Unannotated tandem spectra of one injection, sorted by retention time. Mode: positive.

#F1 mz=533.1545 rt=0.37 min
381.070 3
363.096 12
362.096 100
354.091 2
353.091 42
344.085 10
332.088 2
323.083 5
321.049 11
302.080 3
293.073 3
282.073 3
281.068 22
279.039 9
272.064 46
263.060 25
261.025 6
242.053 4
209.050 2
201.010 2
200.043 17
192.043 2
191.039 37
182.033 17
161.029 2
146.024 2
143.019 2

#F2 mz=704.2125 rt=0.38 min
366.109 6
365.105 100
363.100 2
362.096 26
353.091 4
325.112 5
272.065 2
204.087 2
163.060 11
145.049 4

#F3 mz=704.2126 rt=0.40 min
366.109 6
365.105 100
363.098 2
362.096 31
353.091 5
325.113 4
272.064 3
204.085 2
163.059 13
145.049 4

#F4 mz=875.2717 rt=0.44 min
533.658 5
533.156 13
364.096 2
363.099 9
362.096 100
353.089 5

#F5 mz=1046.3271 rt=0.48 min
702.225 2
534.153 10
533.654 17
533.156 47
366.142 3
365.104 18
364.092 3
363.098 12
362.096 100
343.124 3
325.112 7
204.086 2
163.059 6

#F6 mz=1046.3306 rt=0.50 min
534.656 2
534.162 6
533.656 14
533.155 37
366.140 3
365.104 18
363.100 12
362.096 100
343.121 4
325.115 8
163.060 5
145.047 2

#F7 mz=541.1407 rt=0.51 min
397.044 31
395.043 8
379.035 25
370.089 10
366.144 6
365.105 13
362.083 9
361.083 7
352.076 7
337.023 35
331.010 6
319.008 25
307.016 8
300.997 13
295.012 16
294.004 7
288.995 14
279.041 9
279.001 11
277.053 7
276.999 100
271.046 7
270.045 7
261.023 7
236.029 7
234.989 9
228.979 9
216.971 9
204.101 7
192.986 7
174.969 9
168.068 13
165.994 7
145.050 18
127.036 12
109.026 7

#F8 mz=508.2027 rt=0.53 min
366.137 3
365.143 3
365.099 13
361.069 2
321.052 3
304.070 3
279.036 5
277.001 6
263.068 4
230.102 3
211.058 2
198.962 3
191.034 3
167.091 8
166.086 83
164.074 2
163.059 4
151.062 2
149.055 4
131.055 2
127.043 2
121.086 5
120.110 6
120.081 100
107.046 3
103.052 4

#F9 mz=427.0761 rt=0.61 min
367.131 5
365.103 8
362.096 18
321.045 15
297.048 8
280.042 7
279.082 11
279.038 100
261.265 5
261.030 48
246.984 7
246.047 6
237.030 11
231.025 6
228.107 6
226.889 8
219.015 11
206.054 6
203.020 14
201.002 14
195.006 12
190.011 5
189.030 7
186.014 5
185.012 5
179.024 13
177.012 6
172.003 5
171.001 11
163.061 8
159.009 5
143.973 6
138.053 12
134.998 5
116.987 6
114.969 5

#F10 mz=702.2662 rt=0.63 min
365.104 31
363.098 6
362.096 100
353.091 15
344.086 4
343.119 5
332.089 3
326.114 2
325.115 18
281.069 11
272.067 11
263.059 10
200.044 3
191.039 4
163.059 45
145.049 19

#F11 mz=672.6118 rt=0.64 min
622.029 8
509.016 7
485.109 7
483.574 6
483.093 10
452.064 6
383.999 12
365.111 9
363.098 17
363.000 6
362.094 100
355.076 6
354.103 6
353.092 40
344.077 9
321.057 10
293.031 7
291.047 10
281.072 23
279.037 17
272.066 46
263.059 28
261.027 12
251.213 9
234.981 6
233.045 7
224.022 7
213.048 6
200.039 13
195.013 6
191.036 20
182.031 17
179.033 9
170.037 9
152.986 6
101.033 7

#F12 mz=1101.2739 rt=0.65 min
1034.181 6
829.745 7
813.072 7
806.523 6
774.144 5
761.160 15
760.175 11
759.174 39
744.106 7
726.179 6
723.176 17
700.622 7
691.650 5
605.132 6
604.152 18
603.143 100
603.046 6
600.175 5
595.101 7
587.630 5
571.636 11
534.507 5
483.107 37
479.046 6
437.060 11
436.060 7
435.055 25
417.054 26
370.071 7
366.106 11
365.108 30
358.008 7
321.133 5
321.047 8
261.039 7
138.056 8

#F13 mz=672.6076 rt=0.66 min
623.034 6
622.026 11
602.019 5
587.114 5
483.113 6
447.992 6
403.043 6
383.996 5
381.066 8
365.111 6
363.091 8
363.041 5
362.164 6
362.095 100
354.109 12
353.089 53
330.039 5
329.033 8
321.052 18
281.068 24
279.035 15
277.912 5
277.005 5
272.066 32
269.964 6
263.058 34
261.022 7
242.054 15
234.058 6
201.002 5
200.047 5
191.035 16
182.031 13
173.026 9
145.050 5
127.038 5

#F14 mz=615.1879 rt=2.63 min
585.025 5
523.542 5
514.008 5
511.554 6
504.024 5
488.338 5
485.521 9
476.071 5
461.976 6
458.996 4
442.961 5
437.921 7
417.209 5
408.028 7
405.984 6
402.030 5
349.024 5
348.938 6
339.111 9
338.107 19
337.104 100
323.069 7
317.082 5
301.125 6
301.073 10
279.098 5
223.057 6
209.926 6
182.996 4

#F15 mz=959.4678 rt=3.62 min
941.473 2
912.429 2
912.174 3
863.398 2
863.153 3
859.158 3
858.904 6
858.645 6
858.385 5
830.634 2
763.105 2
729.355 2
673.340 3
658.832 2
405.344 2
401.241 5
385.243 7
287.177 15
286.175 100
252.134 2
211.144 17
197.123 2
189.122 9
184.150 4
183.149 21
143.118 3

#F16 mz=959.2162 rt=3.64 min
911.947 3
887.925 3
859.411 3
858.904 5
858.634 4
858.401 6
830.132 4
826.697 3
787.854 2
770.335 3
763.617 2
763.333 2
759.019 2
521.980 2
385.240 7
310.212 3
287.179 28
286.175 100
242.144 3
212.140 4
211.143 26
189.125 12
185.158 3
183.147 22

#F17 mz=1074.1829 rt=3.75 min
1012.125 4
980.125 4
979.459 5
964.104 5
940.425 4
932.376 9
903.387 5
902.916 6
902.861 4
896.407 4
890.738 5
869.065 4
845.705 7
813.026 4
802.336 5
774.987 6
766.814 4
766.020 4
667.267 6
629.341 5
510.425 5
500.319 5
487.913 4
444.695 4
402.216 4
385.293 4
298.106 4
287.174 12
286.177 100
256.195 4
251.120 5
212.160 4
211.143 28
189.122 8
184.163 4
183.147 20

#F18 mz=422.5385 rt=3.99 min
393.970 38
385.059 26
373.959 26
365.102 36
332.926 31
330.972 32
329.928 32
326.872 30
316.897 27
311.942 25
309.975 41
306.992 30
301.922 25
293.155 30
287.129 30
287.065 25
285.989 44
285.938 29
275.118 30
272.952 25
265.062 25
261.953 25
256.024 34
235.002 36
227.932 25
211.923 33
207.999 31
206.935 29
192.947 37
186.978 27
167.021 100
161.007 26
149.008 47
131.000 50
125.989 25
98.977 67

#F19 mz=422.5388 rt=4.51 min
395.051 25
365.110 60
344.856 27
341.000 29
331.952 80
329.036 24
325.903 27
320.002 33
310.990 38
307.012 26
305.995 42
300.930 33
298.961 35
295.893 26
294.966 33
293.166 25
290.923 41
286.007 30
271.066 33
256.910 26
253.919 30
252.953 41
234.960 37
232.059 28
214.005 28
212.962 25
188.935 25
185.921 26
179.007 26
169.957 47
167.023 31
157.998 31
149.011 100
131.002 83
112.986 38
98.972 24

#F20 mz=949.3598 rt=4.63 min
862.471 23
812.431 13
763.454 14
762.441 18
682.384 22
663.394 14
658.374 13
633.356 15
552.315 60
519.268 19
453.242 58
423.298 24
415.250 26
396.227 23
372.152 16
365.198 13
354.178 78
334.182 14
325.189 19
311.206 14
310.210 44
280.167 14
261.122 13
257.126 17
252.108 29
233.126 16
226.121 47
213.159 33
211.146 51
205.120 20
199.178 14
197.127 24
185.165 41
183.149 100
169.133 19
101.070 15

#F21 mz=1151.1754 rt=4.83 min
1031.537 18
942.494 18
889.563 26
788.447 20
679.414 17
677.394 30
621.867 22
584.811 32
584.315 32
578.295 31
572.813 21
567.337 24
566.334 38
550.304 33
480.315 26
473.241 73
466.220 19
465.212 22
453.245 40
437.216 38
410.238 44
367.238 21
340.161 50
318.145 32
268.163 42
261.123 22
245.128 46
244.167 16
227.120 21
226.117 100
217.133 31
211.142 66
198.120 23
183.149 50
169.095 26
136.075 27

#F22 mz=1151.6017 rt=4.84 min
1144.627 18
1143.658 20
942.494 31
889.541 23
776.473 25
682.862 19
682.362 33
677.389 22
636.309 21
584.808 20
584.303 53
578.331 18
578.288 27
487.288 22
465.211 22
453.248 18
437.219 24
410.243 64
368.242 21
367.232 47
340.166 27
339.203 19
319.146 20
318.142 40
269.169 20
268.163 36
261.121 24
245.131 32
244.163 26
233.127 33
227.100 19
226.117 100
211.144 33
200.139 18
183.150 19
169.095 33

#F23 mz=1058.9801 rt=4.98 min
938.527 14
873.548 13
863.485 13
730.404 17
711.416 15
697.385 13
625.351 13
624.363 16
598.303 23
511.283 15
507.220 17
466.248 13
453.242 18
452.234 14
437.262 13
436.258 44
429.237 13
426.231 15
422.237 18
421.278 15
408.258 14
406.210 13
354.173 20
339.199 15
327.169 19
323.174 35
242.150 13
226.117 100
211.143 50
198.124 24
197.129 29
184.151 19
183.148 64
181.096 22
169.132 14
129.100 15

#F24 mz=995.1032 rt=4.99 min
862.475 13
716.361 14
697.371 11
683.383 12
624.379 12
598.302 10
578.315 11
511.286 18
507.223 10
480.317 13
453.243 19
440.254 11
436.255 25
410.243 13
354.176 11
339.197 14
325.185 11
324.229 12
323.170 20
318.142 10
268.165 13
245.128 16
227.119 16
226.153 24
226.119 100
217.134 22
211.144 47
198.124 32
197.130 10
184.151 11
183.149 49
169.132 12
136.074 11
129.099 13
120.080 12
115.087 24

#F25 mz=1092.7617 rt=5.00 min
1060.625 14
863.477 15
862.480 14
663.416 14
624.382 13
566.328 22
511.286 18
473.239 13
453.246 14
436.254 35
426.235 14
410.238 32
408.256 16
367.228 16
354.178 18
340.165 20
339.202 17
327.168 16
324.228 14
323.170 42
309.156 22
282.180 20
268.165 26
257.124 19
245.130 17
227.121 18
226.152 17
226.118 100
217.135 15
212.146 15
211.145 44
197.129 18
183.149 54
169.132 19
136.073 14
115.086 15

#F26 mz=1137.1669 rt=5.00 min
1060.615 13
1030.536 12
776.491 10
624.372 12
566.333 17
549.320 15
511.287 27
507.208 9
480.312 12
474.247 12
473.243 13
470.233 13
453.249 12
440.248 12
437.218 10
436.257 39
412.268 9
410.241 10
356.195 9
354.178 20
340.181 13
324.227 14
323.174 13
318.141 16
282.179 13
268.162 17
261.116 12
245.128 12
233.128 13
227.120 12
226.118 100
211.149 15
198.122 15
183.149 39
169.135 10
138.057 13

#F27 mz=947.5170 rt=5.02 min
624.372 10
598.303 10
578.296 18
566.325 9
511.287 13
507.218 9
473.242 13
470.244 10
453.242 13
440.249 9
436.252 22
410.239 10
354.173 13
344.200 9
340.167 18
324.231 9
323.168 16
282.178 9
268.161 9
245.127 10
227.120 16
226.153 14
226.117 100
217.134 15
212.145 10
211.143 38
209.090 9
198.123 15
197.125 11
183.149 40
181.098 11
169.133 11
136.073 10
129.102 9
115.089 10
110.072 13

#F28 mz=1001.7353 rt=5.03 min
889.550 12
776.472 12
716.361 12
698.356 13
624.368 27
578.294 19
533.306 14
511.291 17
473.236 13
470.240 13
453.243 27
452.277 12
448.224 12
436.256 30
410.239 14
367.231 18
354.177 13
340.177 12
327.167 14
325.184 14
324.228 14
323.169 24
268.162 17
261.120 15
227.118 16
226.117 100
217.134 15
211.143 58
209.089 13
198.122 22
197.131 14
183.149 46
169.132 32
136.078 15
129.100 15
115.085 13

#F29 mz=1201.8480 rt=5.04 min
1198.847 14
1182.785 14
1173.728 12
1059.616 16
998.926 13
688.882 18
663.417 16
640.383 21
624.368 25
598.300 13
578.352 13
572.320 15
566.328 13
533.311 14
511.283 21
470.253 12
453.238 16
448.229 15
436.254 35
410.234 14
340.207 12
339.203 32
327.164 26
323.174 13
268.162 15
260.104 15
226.118 100
217.135 18
213.162 15
211.142 50
201.122 13
197.130 14
193.093 13
183.149 41
136.074 12
129.099 19

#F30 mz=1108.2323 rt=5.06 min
1059.645 17
1003.080 13
834.498 12
776.466 12
678.743 14
675.346 12
624.370 19
598.298 12
578.292 20
511.290 18
473.237 16
453.240 16
437.249 12
436.255 19
422.238 12
367.227 13
354.175 20
340.157 12
339.203 13
327.178 13
323.172 17
283.185 12
282.180 13
246.135 15
245.128 23
227.122 16
226.116 100
211.145 30
198.123 13
186.076 15
183.148 48
182.080 13
129.104 16
110.073 12
86.100 14
84.045 15

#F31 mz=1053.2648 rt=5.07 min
905.491 16
889.548 16
862.480 17
776.460 13
697.369 15
625.371 14
624.375 15
578.291 14
566.334 15
507.243 12
440.252 17
437.221 12
436.253 35
425.251 14
410.235 17
354.175 14
327.167 17
323.171 23
309.155 26
282.177 14
280.162 13
268.167 21
233.126 12
226.119 100
217.135 19
211.145 57
200.140 14
198.127 22
197.129 18
183.148 45
169.132 17
169.094 21
136.074 15
129.102 14
110.069 13
86.095 13

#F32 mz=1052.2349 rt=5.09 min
890.549 10
889.545 15
788.407 11
698.368 12
697.373 9
629.322 10
578.321 10
566.322 13
552.311 9
473.236 9
470.248 11
467.259 9
436.257 24
410.238 15
396.221 10
367.234 13
354.172 9
351.209 9
340.181 12
339.205 10
323.169 19
282.185 9
268.166 14
261.125 10
257.126 10
252.108 12
233.127 11
227.104 13
226.119 100
212.145 11
211.145 46
198.121 15
183.149 28
169.130 10
169.099 13
136.074 9

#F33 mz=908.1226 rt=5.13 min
624.363 21
598.305 16
578.295 16
507.224 12
493.268 12
465.212 12
453.249 23
448.231 12
437.222 13
436.257 21
396.232 11
388.159 12
354.177 32
344.197 14
340.175 16
324.227 12
323.168 27
322.180 15
309.157 18
294.187 13
282.171 16
268.164 13
261.123 12
260.105 11
257.124 11
245.127 16
227.099 20
226.119 100
217.133 26
211.144 42
198.123 33
183.150 58
169.131 23
136.073 11
115.088 14
86.099 11

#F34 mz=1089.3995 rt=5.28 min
1060.598 26
1059.611 13
970.293 14
946.522 13
910.155 14
624.374 20
598.298 17
596.373 15
552.319 26
511.287 20
453.253 23
436.262 33
422.236 24
400.219 13
382.219 15
381.214 37
371.229 24
355.183 14
354.176 44
327.166 21
323.177 19
298.176 16
286.139 32
268.128 40
242.112 13
228.132 18
227.116 16
226.156 15
226.118 100
211.147 26
198.121 27
197.126 23
183.149 58
181.096 18
169.133 15
101.072 18

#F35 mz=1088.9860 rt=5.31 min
1060.632 12
875.512 11
873.567 12
624.366 14
604.825 14
598.307 11
552.297 11
511.294 18
507.224 16
487.240 11
480.320 15
470.284 16
450.225 12
436.259 26
422.234 14
399.221 19
377.231 11
367.237 13
354.179 20
327.165 26
325.193 13
324.230 14
323.167 14
286.138 25
268.133 20
261.129 11
245.129 14
226.118 100
217.130 11
211.143 15
198.120 14
197.124 12
183.148 15
136.074 13
120.081 35
101.074 11

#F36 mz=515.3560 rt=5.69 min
477.218 5
461.016 5
456.517 6
451.029 6
433.447 7
423.189 6
422.832 5
393.085 6
387.136 7
382.152 6
374.951 7
365.157 5
364.933 6
319.193 5
311.187 5
309.997 6
287.032 12
274.995 7
270.179 11
269.173 100
253.148 7
247.119 5
246.021 6
229.110 6
217.979 6
187.031 5
154.928 6
149.064 5
137.092 9
137.065 9
130.997 8

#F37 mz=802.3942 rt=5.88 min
767.370 5
766.373 2
677.116 3
676.982 2
622.309 3
622.030 3
601.505 3
599.018 3
587.325 2
575.358 3
574.268 3
557.303 6
556.298 14
525.595 2
509.111 3
466.132 6
437.201 3
431.050 3
430.107 7
365.106 2
339.287 4
338.278 31
337.273 100
297.067 2
290.055 2
272.177 2
271.071 3
220.038 26
211.148 3
188.094 2
183.156 4
152.067 7
130.999 3
129.101 2
115.037 3
92.048 3

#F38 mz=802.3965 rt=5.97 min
802.401 4
767.381 3
766.385 6
650.981 3
604.320 13
587.318 8
586.314 6
584.987 3
568.296 4
558.314 5
557.307 22
556.303 76
539.292 8
538.292 19
478.294 7
422.383 3
410.663 3
354.993 3
353.085 3
339.275 4
338.311 4
338.275 21
337.274 100
294.072 11
220.034 13
210.056 3
206.101 4
188.092 4
183.992 3
170.080 5
163.153 3
152.070 15
140.074 4
124.076 4
122.059 7
77.040 4

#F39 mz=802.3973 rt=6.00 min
622.037 7
605.319 7
604.312 10
587.362 5
587.319 8
586.312 17
558.320 5
557.307 34
556.496 5
556.304 69
539.286 7
538.285 19
460.278 4
429.056 5
413.058 4
368.169 4
339.287 7
338.276 33
337.274 100
321.043 4
316.946 5
310.993 5
294.086 4
224.122 4
220.037 12
213.182 5
188.089 5
178.107 5
177.160 8
174.990 5
173.137 5
173.019 5
170.090 6
152.070 27
140.073 15
122.062 5

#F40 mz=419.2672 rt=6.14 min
419.262 5
401.256 4
283.140 15
267.133 4
266.135 14
265.131 100
248.124 9
247.121 66
229.112 20
212.106 2
211.101 15

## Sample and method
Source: Homo sapiens
Mass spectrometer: maXis
Study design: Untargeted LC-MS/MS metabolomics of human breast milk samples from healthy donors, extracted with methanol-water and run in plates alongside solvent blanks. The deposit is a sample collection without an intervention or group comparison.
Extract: methanol-water (4:1)
Material: breast milk
Method: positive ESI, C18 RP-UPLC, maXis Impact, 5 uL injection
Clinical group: healthy
